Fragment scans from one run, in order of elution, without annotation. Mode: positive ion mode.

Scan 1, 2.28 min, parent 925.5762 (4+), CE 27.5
strong (>30%): 310.2832 309.2801
medium (5-30%): 1477.4952 1435.2853 348.1228 325.6086 307.2652

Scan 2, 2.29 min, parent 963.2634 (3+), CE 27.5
strong (>30%): 703.9198 553.2017 543.6244 350.7102 309.2801 281.2519

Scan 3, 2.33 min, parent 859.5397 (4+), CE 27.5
strong (>30%): 309.2799 307.2632
medium (5-30%): 2910.1328 1806.3716 1039.8317 455.9997 391.6901 327.2046 310.2815 283.1771

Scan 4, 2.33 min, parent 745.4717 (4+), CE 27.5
strong (>30%): 1774.3423 1418.5706 944.6161 438.8933 327.0690 309.2805 307.2648 283.2674
medium (5-30%): 298.0092 245.5928

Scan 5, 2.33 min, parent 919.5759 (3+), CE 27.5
strong (>30%): 309.2803 281.2478
medium (5-30%): 381.6271 354.4525 327.2004 295.5654 193.0678

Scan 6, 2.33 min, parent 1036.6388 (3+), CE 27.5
strong (>30%): 2881.8650 2701.7920 881.9302 338.4745 321.3871 280.9439

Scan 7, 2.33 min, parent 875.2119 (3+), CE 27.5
strong (>30%): 2086.6814 309.2807 283.2639 281.2486
medium (5-30%): 570.4032 297.3670 290.4377 283.1750 239.1507

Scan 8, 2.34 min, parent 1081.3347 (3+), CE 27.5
strong (>30%): 620.7535 510.6005 309.2772

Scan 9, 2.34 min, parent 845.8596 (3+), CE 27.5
strong (>30%): 2073.4221 1051.4659 561.9077 309.2795 281.2491 177.1135
medium (5-30%): 1311.1453 505.3865 353.3681 274.0168

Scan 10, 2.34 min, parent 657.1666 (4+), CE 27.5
strong (>30%): 1673.5005 1558.4015 1545.7566 1274.5034 1137.2256 640.4229 621.6315 527.3379 214.1439 196.1339

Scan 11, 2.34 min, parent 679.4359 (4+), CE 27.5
strong (>30%): 679.4432
medium (5-30%): 2210.4490 1476.4243 309.2786 274.1442 193.0044

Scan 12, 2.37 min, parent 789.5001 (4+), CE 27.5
strong (>30%): 2454.0447 987.2666 631.9628 310.2842 309.2794 307.2637 283.1773
medium (5-30%): 582.7227 525.8284 221.1385

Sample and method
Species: Mus musculus
Mass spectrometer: Thermo Q Exactive Orbitrap
Study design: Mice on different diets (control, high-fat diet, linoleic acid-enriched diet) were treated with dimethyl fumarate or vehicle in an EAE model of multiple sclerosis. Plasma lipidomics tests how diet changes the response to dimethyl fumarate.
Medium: control diet
Treatment: dimethyl fumarate
Material: blood plasma
Run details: chromatography: Reversed phase; Thermo Acclaim C30 (150 x 2.1mm,3um); sample source: Plasma
Title: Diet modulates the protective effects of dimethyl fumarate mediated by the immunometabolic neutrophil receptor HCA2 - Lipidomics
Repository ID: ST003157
